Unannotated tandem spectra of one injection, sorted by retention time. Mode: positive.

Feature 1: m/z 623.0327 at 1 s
VS, over 50%: 540.0048, 623.0307
S, 15 to 50%: 393.9708, 413.9783, 455.9877, 475.9949, 477.9899, 558.0174
M, 4 to 15%: 289.9432, 331.9546, 351.9604, 353.9536, 415.9693, 541.0089

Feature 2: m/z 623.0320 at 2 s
VS, over 50%: 540.0061, 623.0327
S, 15 to 50%: 393.9692, 413.9750, 415.9738, 455.9851, 475.9936, 477.9882, 558.0168
M, 4 to 15%: 289.9455, 331.9552, 351.9612, 457.9868, 541.0087

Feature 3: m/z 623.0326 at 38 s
VS, over 50%: 540.0067, 623.0299
S, 15 to 50%: 289.9468, 331.9497, 393.9707, 413.9788, 415.9671, 455.9872, 476.0004, 477.9862, 541.0058, 558.0188
M, 4 to 15%: 287.9434, 457.9796

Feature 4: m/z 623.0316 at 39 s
VS, over 50%: 540.0049, 623.0316
S, 15 to 50%: 393.9682, 413.9733, 415.9731, 455.9832, 475.9949, 477.9869, 558.0208
M, 4 to 15%: 289.9425, 331.9543, 351.9578, 353.9453, 541.0085

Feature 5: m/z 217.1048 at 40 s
VS, over 50%: 217.1048
S, 15 to 50%: 100.0756
M, 4 to 15%: 112.0786, 118.0915, 124.0774, 158.0892, 172.0739, 185.0725, 198.0805
W, up to 4%: 114.0615, 116.0759, 145.0755, 174.0534, 183.0901

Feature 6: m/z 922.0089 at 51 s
VS, over 50%: 922.0175
W, up to 4%: 138.0437, 198.0896, 227.1025, 261.1420, 295.1718, 300.1583, 327.1056, 353.1797, 359.1857, 376.1072, 579.1362, 581.1912, 627.7831

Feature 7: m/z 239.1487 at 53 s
VS, over 50%: 120.0447
S, 15 to 50%: 162.0532
M, 4 to 15%: 100.1102, 120.0844, 121.0328, 121.0481, 146.0632, 163.0586, 164.0735, 179.1174, 237.1636
W, up to 4%: 130.0664, 155.1185, 167.0814

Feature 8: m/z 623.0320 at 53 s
VS, over 50%: 540.0078, 623.0316
S, 15 to 50%: 393.9701, 455.9916, 475.9930, 477.9895, 558.0152
M, 4 to 15%: 289.9423, 331.9546, 351.9549, 413.9751, 415.9701, 457.9827, 541.0048

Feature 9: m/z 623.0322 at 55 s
VS, over 50%: 540.0051, 623.0349
S, 15 to 50%: 393.9683, 413.9771, 455.9884, 475.9921, 477.9877, 558.0181
M, 4 to 15%: 287.9482, 289.9436, 331.9532, 351.9621, 415.9742, 541.0103

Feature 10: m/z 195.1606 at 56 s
VS, over 50%: 112.0872
S, 15 to 50%: 98.0610, 193.1452, 195.1606
M, 4 to 15%: 100.0765, 105.0485, 107.0524, 113.0810, 113.0938, 119.9632, 121.0281, 124.0423, 133.0755, 135.0476

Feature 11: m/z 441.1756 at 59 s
VS, over 50%: 188.0704
S, 15 to 50%: 146.0600
M, 4 to 15%: 144.0796, 189.0733, 205.0984
W, up to 4%: 132.0777, 159.0940

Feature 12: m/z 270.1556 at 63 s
VS, over 50%: 103.0391, 130.0713, 131.0682, 182.1031, 185.9941, 213.1250, 227.1192, 236.1094
S, 15 to 50%: 116.0754, 163.0764, 195.1214, 201.0783, 232.9816, 234.9738

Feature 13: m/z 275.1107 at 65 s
VS, over 50%: 273.1222
S, 15 to 50%: 159.0741, 178.0549, 195.1131, 214.1104, 217.1065, 273.0913
M, 4 to 15%: 130.0698, 157.0775, 158.0529, 160.0760, 185.1318, 215.1174, 227.1174

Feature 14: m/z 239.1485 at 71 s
VS, over 50%: 120.0444
S, 15 to 50%: 100.1128, 164.0712
M, 4 to 15%: 121.0320, 121.0470, 162.0551, 237.1576
W, up to 4%: 137.1078, 165.0716

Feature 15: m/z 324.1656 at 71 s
VS, over 50%: 186.0789, 204.0869, 207.0534
S, 15 to 50%: 123.0474, 126.0580, 131.0752, 181.0385, 189.0437, 189.0750, 213.1250, 246.1006, 251.0813, 264.1037, 277.0931

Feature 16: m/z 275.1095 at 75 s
VS, over 50%: 275.1099
S, 15 to 50%: 217.1057
M, 4 to 15%: 110.0615, 118.0610, 133.0614, 157.0798, 167.0886, 167.1212, 184.0806, 185.0689, 187.0872, 204.1031, 213.0820, 228.1007

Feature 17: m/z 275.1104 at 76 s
VS, over 50%: 275.1084
S, 15 to 50%: 217.1055
M, 4 to 15%: 108.0874, 130.0673, 132.0768, 199.0952, 204.0984, 214.0853, 273.1292
W, up to 4%: 149.1076, 173.0728, 203.0895, 244.1036, 245.0967

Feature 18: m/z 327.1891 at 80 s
VS, over 50%: 327.1894
M, 4 to 15%: 151.0848, 213.1236, 265.1552
W, up to 4%: 120.0417, 136.0777, 152.0526, 152.0960, 153.0646, 165.0977, 233.0436, 236.1327, 251.0518, 267.1633

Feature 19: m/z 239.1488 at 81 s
VS, over 50%: 120.0454
S, 15 to 50%: 162.0558
M, 4 to 15%: 121.0263, 121.0491, 137.1052, 163.0593, 237.1591

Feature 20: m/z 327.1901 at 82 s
VS, over 50%: 327.1901
S, 15 to 50%: 151.0851
M, 4 to 15%: 136.0746, 152.0870, 181.0974, 213.1191, 265.1570
W, up to 4%: 167.0428, 179.0809, 188.0690, 214.1262, 218.0715, 233.0271, 281.1866

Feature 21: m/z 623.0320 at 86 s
VS, over 50%: 540.0059, 623.0311
S, 15 to 50%: 393.9681, 413.9733, 455.9860, 475.9929, 477.9907, 558.0181
M, 4 to 15%: 289.9425, 331.9529, 351.9575, 415.9696, 478.9864, 541.0073

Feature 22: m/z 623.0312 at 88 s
VS, over 50%: 540.0058, 623.0315
S, 15 to 50%: 393.9712, 455.9861, 475.9900, 477.9897, 558.0179
M, 4 to 15%: 287.9489, 289.9402, 331.9573, 351.9581, 413.9742, 415.9741, 541.0049

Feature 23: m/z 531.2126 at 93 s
VS, over 50%: 120.0808, 166.0860, 295.1269
S, 15 to 50%: 136.0751, 232.0969
M, 4 to 15%: 130.0506, 149.0609, 162.0570, 167.0869, 186.0891, 278.0973, 295.1634, 296.1320, 531.2185

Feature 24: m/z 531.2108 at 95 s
VS, over 50%: 120.0802, 166.0861, 295.1302
S, 15 to 50%: 136.0743, 186.0915, 232.0927
M, 4 to 15%: 130.0520, 137.0767, 162.0608, 167.0930, 278.0677, 278.0990, 295.0850, 297.1363

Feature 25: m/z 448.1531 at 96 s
VS, over 50%: 157.0518, 230.0642, 268.1204, 367.1151, 385.1215
S, 15 to 50%: 110.0584, 162.0552, 240.1226, 240.9991, 269.1245, 368.1179, 402.1519, 448.1512
M, 4 to 15%: 368.0800

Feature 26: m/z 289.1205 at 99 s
VS, over 50%: 114.0551, 201.1008, 273.1208
S, 15 to 50%: 158.0607, 184.0786, 227.1168
M, 4 to 15%: 168.0784, 175.0891, 185.0996, 199.0489, 202.1098, 241.1565, 287.1500, 289.1233

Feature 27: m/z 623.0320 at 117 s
VS, over 50%: 540.0068, 623.0336
S, 15 to 50%: 393.9710, 413.9770, 455.9872, 475.9922, 477.9919, 558.0177
M, 4 to 15%: 289.9405, 331.9529, 351.9599, 415.9696, 457.9875, 541.0131

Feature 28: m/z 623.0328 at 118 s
VS, over 50%: 540.0065, 623.0323
S, 15 to 50%: 393.9703, 413.9803, 455.9859, 475.9915, 477.9904, 558.0188
M, 4 to 15%: 289.9447, 331.9522, 351.9628, 415.9752, 457.9857, 541.0128

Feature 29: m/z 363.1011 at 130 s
VS, over 50%: 157.0525, 230.0654
S, 15 to 50%: 130.0641, 131.0712, 200.0941, 246.1005, 361.1758
M, 4 to 15%: 132.0742, 158.0525, 170.0585, 210.0579, 213.1279, 231.0682, 247.1011

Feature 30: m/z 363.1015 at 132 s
VS, over 50%: 230.0655, 246.1008
S, 15 to 50%: 130.0672, 131.0727, 157.0520, 361.1714
M, 4 to 15%: 158.0526, 198.1261, 200.0986, 210.0601, 213.1170, 232.0613, 299.0839, 327.0841

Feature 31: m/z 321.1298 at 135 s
VS, over 50%: 319.1360
S, 15 to 50%: 261.1296
M, 4 to 15%: 130.0669, 259.1451, 262.1357
W, up to 4%: 207.0514, 251.0844

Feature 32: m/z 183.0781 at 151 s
VS, over 50%: 139.0751
S, 15 to 50%: 124.0476, 126.0664, 140.0798, 145.0173, 161.0620, 163.0299, 181.0396
M, 4 to 15%: 100.9898, 112.1131, 137.0126, 138.0690, 153.0880, 161.0115

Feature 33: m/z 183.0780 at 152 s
VS, over 50%: 139.0741
S, 15 to 50%: 124.0481, 126.0658, 140.0813, 145.0180, 163.0276, 181.0401
M, 4 to 15%: 100.9924, 112.1131, 119.0023, 126.0455, 137.0092, 161.0640, 183.0800

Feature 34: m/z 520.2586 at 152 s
VS, over 50%: 133.0867, 327.2019
S, 15 to 50%: 141.0180, 177.1071, 239.1490
M, 4 to 15%: 130.0822, 134.0861, 198.0887, 213.1243, 221.1407, 229.1620, 244.1627, 283.1777, 328.1965

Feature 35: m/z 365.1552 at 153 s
VS, over 50%: 363.1638, 365.1550
S, 15 to 50%: 136.0772, 305.1561
M, 4 to 15%: 112.0879, 114.1019, 129.0990, 201.1246, 226.1214, 230.1537, 233.0683, 272.1795, 306.1577, 363.0991

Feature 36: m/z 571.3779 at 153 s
VS, over 50%: 245.1855
S, 15 to 50%: 393.2094
M, 4 to 15%: 132.1001, 133.0857, 187.1086, 199.1785, 201.1352, 215.1396, 245.1272, 246.1908, 321.1360, 327.1992, 365.1410, 394.2143

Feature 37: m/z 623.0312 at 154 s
VS, over 50%: 540.0040, 623.0317
S, 15 to 50%: 393.9684, 455.9875, 475.9950, 477.9912, 541.0094, 558.0215
M, 4 to 15%: 289.9460, 331.9553, 351.9637, 413.9747, 415.9680, 478.9892

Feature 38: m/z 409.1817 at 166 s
VS, over 50%: 409.1801
S, 15 to 50%: 136.0763, 407.1864
M, 4 to 15%: 112.0867, 120.0797, 124.1114, 175.1210, 187.0764, 189.0455, 193.0907, 205.0891, 251.0918, 277.0959, 349.1794

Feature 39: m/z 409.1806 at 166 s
VS, over 50%: 409.1798
S, 15 to 50%: 349.1917, 407.1924
M, 4 to 15%: 120.0774, 136.0768, 251.0795, 251.0973, 277.0973, 407.1084
W, up to 4%: 159.0737, 181.0449, 196.0697, 223.1154, 365.1671

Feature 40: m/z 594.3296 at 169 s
VS, over 50%: 133.0871
S, 15 to 50%: 136.0738, 177.1110, 334.1438, 415.2479
M, 4 to 15%: 120.0767, 134.0897, 171.0840, 175.0922, 201.1264, 258.0964, 283.1775, 305.0715, 416.2613

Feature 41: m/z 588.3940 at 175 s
VS, over 50%: 132.1020, 174.1490
M, 4 to 15%: 133.0862, 133.1033, 175.1520
W, up to 4%: 177.1139, 415.2549

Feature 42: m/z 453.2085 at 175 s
VS, over 50%: 453.2098
S, 15 to 50%: 451.2133
M, 4 to 15%: 120.0817, 393.2075
W, up to 4%: 136.0746, 197.0943, 205.0957, 208.0597, 216.1100, 251.0775, 277.0617, 277.1021, 393.1521, 451.1418

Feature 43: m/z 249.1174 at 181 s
VS, over 50%: 207.0540, 227.1044, 249.1178
S, 15 to 50%: 161.0668, 163.0283, 181.0392, 183.0776, 189.0437, 205.0908, 225.0620, 233.0691
M, 4 to 15%: 139.0521, 174.0712, 196.0837

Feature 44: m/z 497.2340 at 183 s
VS, over 50%: 495.2399, 497.2349
S, 15 to 50%: 437.2357
M, 4 to 15%: 120.0799, 438.2353
W, up to 4%: 136.0762, 173.0943, 173.1312, 183.1489, 237.1256, 437.1678

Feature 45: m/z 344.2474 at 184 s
VS, over 50%: 199.1810
S, 15 to 50%: 183.1059, 185.1676, 231.1713
M, 4 to 15%: 132.1019, 137.0940, 138.0918, 183.1477, 185.1197, 201.0746, 214.0893, 227.1735, 243.1124, 285.1204

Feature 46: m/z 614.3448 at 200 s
VS, over 50%: 229.1544, 614.3452
S, 15 to 50%: 155.0813, 201.1234, 230.1582, 286.1745, 383.2273
M, 4 to 15%: 120.0782, 127.0882, 136.0777, 215.1403, 252.1368, 287.1804, 384.2310

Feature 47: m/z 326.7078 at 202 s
VS, over 50%: 133.0861, 215.1166
S, 15 to 50%: 103.0400, 147.0474, 154.1246, 175.0899, 177.1103, 182.1165, 197.1343, 325.1604
M, 4 to 15%: 182.1342, 294.1797, 311.1777, 325.1995

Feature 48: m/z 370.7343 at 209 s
VS, over 50%: 133.0867
S, 15 to 50%: 140.0710, 177.1123
M, 4 to 15%: 102.0658, 111.0718, 131.0727, 134.0861, 175.0995, 175.1478, 195.1258, 217.0644, 221.1347, 239.1259, 239.1497

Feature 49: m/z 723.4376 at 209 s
VS, over 50%: 133.0850
S, 15 to 50%: 120.0821, 134.0930, 136.0735, 173.0967, 175.0925, 177.1116, 183.1494, 187.1115, 208.1189, 215.1383, 245.1317, 245.1872, 284.1346

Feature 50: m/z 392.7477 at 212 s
VS, over 50%: 133.0863
S, 15 to 50%: 120.0823, 177.1114, 233.1635
M, 4 to 15%: 102.0668, 103.0401, 134.0892, 221.1360, 239.1454, 261.1561, 279.1707, 283.1764, 349.0860, 391.1654

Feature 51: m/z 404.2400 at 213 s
VS, over 50%: 133.0861, 177.1127
S, 15 to 50%: 103.0389, 120.0797, 136.0764, 140.0713, 182.1186, 221.1353, 315.1699, 319.1319, 385.1731, 402.1609, 402.2024
M, 4 to 15%: 316.1650

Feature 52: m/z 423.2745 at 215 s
VS, over 50%: 133.0859, 177.1136
M, 4 to 15%: 102.0687, 120.0823, 124.0768, 131.0699, 134.0896, 146.0928, 195.1211, 221.1375, 239.1475, 265.1584, 283.1728, 421.2339

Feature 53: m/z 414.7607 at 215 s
VS, over 50%: 133.0859, 177.1118
S, 15 to 50%: 353.2657, 413.2483
M, 4 to 15%: 178.1193, 217.1373, 221.1427, 221.1642, 229.1268, 239.1494, 283.1780, 351.2513, 383.1800, 413.1802

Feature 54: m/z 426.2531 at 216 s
VS, over 50%: 133.0866, 265.1561
S, 15 to 50%: 114.0607, 120.0820, 148.0059, 157.0972, 177.1108, 221.1364, 287.1480, 299.1199, 406.1283, 424.1808, 424.2620, 426.2533

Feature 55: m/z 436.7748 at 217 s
VS, over 50%: 133.0856, 177.1116
S, 15 to 50%: 102.0695
M, 4 to 15%: 120.0789, 124.0768, 175.0955, 178.1181, 221.1392, 239.1481, 265.1702, 279.1645, 283.1740, 401.1451, 419.1588

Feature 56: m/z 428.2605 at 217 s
VS, over 50%: 133.0864
S, 15 to 50%: 103.0412, 177.1131
M, 4 to 15%: 102.0639, 117.0905, 120.0822, 131.0720, 134.0911, 154.0830, 209.1309, 229.1525, 283.1699, 314.1963, 384.1523

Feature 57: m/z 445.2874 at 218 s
VS, over 50%: 133.0862, 177.1130
S, 15 to 50%: 221.1368, 265.0959, 271.0615
M, 4 to 15%: 120.0821, 124.0782, 134.0905, 175.0995, 239.1480, 249.1261, 266.1045, 283.1765, 366.2318

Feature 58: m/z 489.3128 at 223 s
VS, over 50%: 133.0853, 177.1099
S, 15 to 50%: 120.0805, 221.1378, 221.1672, 229.1534, 263.1367
M, 4 to 15%: 211.1500, 213.1278, 229.1155, 233.1653, 243.1319, 245.1354, 283.1804

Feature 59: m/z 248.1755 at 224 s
VS, over 50%: 105.0692, 159.0890, 188.1172
S, 15 to 50%: 133.0623
M, 4 to 15%: 105.0351, 106.0745, 121.0275, 130.0661, 132.0795, 134.0697, 160.0941, 165.0914, 189.1183, 248.1785

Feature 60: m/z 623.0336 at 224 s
VS, over 50%: 540.0055, 623.0322
S, 15 to 50%: 393.9699, 413.9779, 455.9892, 475.9931, 477.9890, 558.0170
M, 4 to 15%: 329.9563, 331.9507, 351.9594, 415.9677, 478.9810, 541.0092

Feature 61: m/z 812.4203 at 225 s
VS, over 50%: 217.1185, 249.1242
S, 15 to 50%: 221.1279, 318.1443, 364.1845, 431.2282, 449.2413, 465.2176, 578.2975
M, 4 to 15%: 120.0809, 218.1212, 330.1829, 362.2056, 432.2343

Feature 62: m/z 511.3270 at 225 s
VS, over 50%: 133.0868
S, 15 to 50%: 177.1129, 229.1549
M, 4 to 15%: 102.0660, 120.0816, 134.0902, 215.1395, 221.1397, 239.1515, 283.1781, 303.1949, 335.2363, 351.2313, 369.2451

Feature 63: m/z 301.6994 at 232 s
VS, over 50%: 232.1389
S, 15 to 50%: 175.1187, 257.1288
M, 4 to 15%: 157.1022, 158.0915, 162.0532, 168.1090, 183.1133, 197.1359, 215.1178, 233.1374, 258.1216, 282.1625, 300.1666

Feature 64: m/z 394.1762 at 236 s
VS, over 50%: 201.1024
S, 15 to 50%: 158.0596
M, 4 to 15%: 173.1099, 184.0741, 202.1046, 213.1043
W, up to 4%: 156.0814, 269.1859, 295.1617

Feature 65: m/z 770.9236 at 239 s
VS, over 50%: 478.2599, 496.2714
S, 15 to 50%: 335.2351, 460.2505, 497.2752, 514.2816
M, 4 to 15%: 336.2384, 353.2481, 461.2546, 479.2630, 480.2631, 498.2745, 515.2844, 516.2826

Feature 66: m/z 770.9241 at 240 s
VS, over 50%: 496.2719
S, 15 to 50%: 335.2345, 460.2512, 478.2619, 479.2626, 497.2752, 514.2812
M, 4 to 15%: 336.2392, 353.2458, 461.2538, 480.2567, 498.2724, 515.2856
W, up to 4%: 516.2815

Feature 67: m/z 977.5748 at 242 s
VS, over 50%: 462.2832
S, 15 to 50%: 463.2866, 496.2710
M, 4 to 15%: 323.2361, 335.2354, 351.2309, 369.2398, 387.2495, 444.2733, 446.2893, 460.2500, 464.2934, 478.2624, 514.2867

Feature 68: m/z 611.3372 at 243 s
VS, over 50%: 166.0539
S, 15 to 50%: 147.0768, 159.0772, 223.0738, 428.2766
M, 4 to 15%: 130.0507, 204.0989, 335.2358, 353.2446, 371.2543, 400.2843, 410.2661, 429.2799, 593.3251

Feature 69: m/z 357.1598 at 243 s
VS, over 50%: 209.1065, 357.1588
S, 15 to 50%: 140.1414, 266.0945, 294.0843
M, 4 to 15%: 103.0528, 168.1404, 185.0746, 195.0593, 210.1098, 221.1090, 229.0603, 257.0558, 284.0927

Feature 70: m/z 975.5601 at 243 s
VS, over 50%: 594.4095
S, 15 to 50%: 444.2696, 462.2824, 496.2674, 595.4191
M, 4 to 15%: 351.2286, 445.2746, 460.2535, 463.2765, 478.2693, 497.2737, 514.2845, 594.2755, 596.4119

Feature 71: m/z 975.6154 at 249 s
VS, over 50%: 428.2772, 482.3096
S, 15 to 50%: 335.2349, 410.2665, 429.2810, 446.2880, 464.2987, 476.3000, 494.3119
M, 4 to 15%: 353.2439, 411.2688, 447.2896, 458.2903, 483.3156

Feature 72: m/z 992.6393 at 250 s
VS, over 50%: 410.2682, 428.2769, 446.2880, 482.3099
S, 15 to 50%: 335.2342, 411.2688, 429.2805, 464.2993, 483.3162, 494.3138
M, 4 to 15%: 336.2339, 447.2881, 476.2997, 504.2919

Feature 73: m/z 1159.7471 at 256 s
VS, over 50%: 464.2991, 927.5950
S, 15 to 50%: 446.2892, 465.3021, 928.5992
M, 4 to 15%: 428.2779, 447.2924, 466.3057, 929.6013, 930.6057

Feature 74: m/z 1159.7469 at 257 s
VS, over 50%: 464.2989, 927.5944
S, 15 to 50%: 446.2884, 465.3021, 928.5975, 929.6009
M, 4 to 15%: 428.2774, 447.2925, 466.3054
W, up to 4%: 930.6049

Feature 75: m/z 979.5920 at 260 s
VS, over 50%: 462.2656
S, 15 to 50%: 337.2505, 428.2786, 446.2886, 463.2685, 464.2929, 480.2761, 498.2865
M, 4 to 15%: 335.2334, 410.2683, 447.2924, 465.2996, 481.2767, 516.2983

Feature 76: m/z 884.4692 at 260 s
VS, over 50%: 403.1635
S, 15 to 50%: 385.1540, 404.1687
M, 4 to 15%: 298.1046, 335.2324, 386.1563, 410.2681, 421.1707, 428.2765, 446.2914, 464.3037
W, up to 4%: 353.2458, 405.1687

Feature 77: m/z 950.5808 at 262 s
VS, over 50%: 486.2810
S, 15 to 50%: 487.2847
M, 4 to 15%: 428.2781, 429.2820, 446.2896, 447.2921, 448.2960, 464.2999, 465.3013, 466.3052, 488.2880
W, up to 4%: 335.2362, 408.2734, 410.2696

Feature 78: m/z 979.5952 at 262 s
VS, over 50%: 462.2652
S, 15 to 50%: 428.2747, 446.2884, 463.2696, 464.2966, 480.2775, 498.2880
M, 4 to 15%: 335.2355, 337.2517, 410.2654, 429.2816, 447.2935, 481.2820, 516.2977

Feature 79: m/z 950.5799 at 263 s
VS, over 50%: 486.2816
S, 15 to 50%: 430.2929, 446.2896, 487.2855, 488.2948
M, 4 to 15%: 412.2821, 428.2764, 429.2811, 431.2982, 447.2926, 448.2998, 464.2998, 465.3030, 466.3092

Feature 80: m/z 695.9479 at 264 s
VS, over 50%: 428.2789, 446.2891
S, 15 to 50%: 335.2354, 410.2661, 412.2830, 429.2817, 430.2932, 447.2914, 464.3002
M, 4 to 15%: 336.2382, 353.2492, 411.2694, 448.3004, 465.3019

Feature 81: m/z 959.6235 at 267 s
VS, over 50%: 442.2949, 460.3052
S, 15 to 50%: 337.2531, 410.2683, 428.2768, 443.2980, 446.2904, 461.3091, 464.3019, 478.3161, 479.3178, 496.3269
M, 4 to 15%: 335.2376, 429.2826

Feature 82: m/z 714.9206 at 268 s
VS, over 50%: 252.0728, 428.2792, 446.2910, 502.2474
S, 15 to 50%: 335.2357, 410.2688, 429.2849, 447.2936, 464.2907, 503.2475
M, 4 to 15%: 217.0372, 336.2404, 411.2650, 465.3058

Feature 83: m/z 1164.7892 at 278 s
VS, over 50%: 466.3148
S, 15 to 50%: 430.2946, 448.3052, 467.3181, 931.6274, 932.6318
M, 4 to 15%: 412.2826, 413.2866, 431.2969, 449.3073, 468.3226, 933.6352

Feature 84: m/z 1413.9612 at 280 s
VS, over 50%: 466.3143, 931.6281
S, 15 to 50%: 448.3043, 467.3175, 483.3419, 488.2968, 932.6317
M, 4 to 15%: 412.2842, 430.2927, 480.3311, 933.6296, 948.6586, 949.6583, 953.6107

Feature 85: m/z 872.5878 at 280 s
VS, over 50%: 412.2829
S, 15 to 50%: 337.2510, 413.2861, 430.2933
M, 4 to 15%: 319.2404, 338.2539, 414.2908, 431.2963, 448.3046, 449.3067, 466.3144, 467.3177

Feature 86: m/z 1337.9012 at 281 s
VS, over 50%: 466.3153
S, 15 to 50%: 412.2833, 430.2925, 448.3037, 467.3189, 931.6263
M, 4 to 15%: 413.2873, 431.2975, 449.3080, 468.3189, 932.6326
W, up to 4%: 933.6323

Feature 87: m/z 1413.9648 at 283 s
VS, over 50%: 466.3146
S, 15 to 50%: 430.2940, 448.3028, 462.3201, 467.3186, 480.3310, 931.6271, 932.6297
M, 4 to 15%: 412.2844, 481.3330, 483.3410, 488.2981, 945.6411, 946.6470

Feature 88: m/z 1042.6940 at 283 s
VS, over 50%: 428.2781, 559.3730, 577.3831
S, 15 to 50%: 429.2805, 446.2887, 541.3636, 560.3764, 578.3870
M, 4 to 15%: 132.1022, 189.1235, 410.2690, 412.2826, 430.2894, 447.2916

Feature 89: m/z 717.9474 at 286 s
VS, over 50%: 412.2833, 430.2937, 504.2624
S, 15 to 50%: 252.0724, 337.2515, 413.2860, 448.3053, 505.2690, 522.2741
M, 4 to 15%: 217.0374, 319.2405, 338.2567, 431.2961, 466.3161

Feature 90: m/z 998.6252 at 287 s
VS, over 50%: 412.2824, 430.2933
S, 15 to 50%: 337.2513, 413.2874, 431.2968, 448.3022, 466.3149
M, 4 to 15%: 184.0725, 319.2431, 338.2524, 414.2907, 436.3073, 449.3060, 467.3170

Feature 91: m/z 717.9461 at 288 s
VS, over 50%: 412.2835, 504.2615
S, 15 to 50%: 252.0733, 337.2535, 413.2878, 430.2949, 431.2925, 448.3065, 505.2682, 522.2692
M, 4 to 15%: 319.2432, 466.3125, 488.2991, 506.2659

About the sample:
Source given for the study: animalia
Instrument: maXis
Preparation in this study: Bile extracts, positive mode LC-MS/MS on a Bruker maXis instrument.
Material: bile
Method: positive mode LC-MS/MS, maXis
Study: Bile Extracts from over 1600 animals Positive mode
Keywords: Bile Acids, Animals, Bile Salts
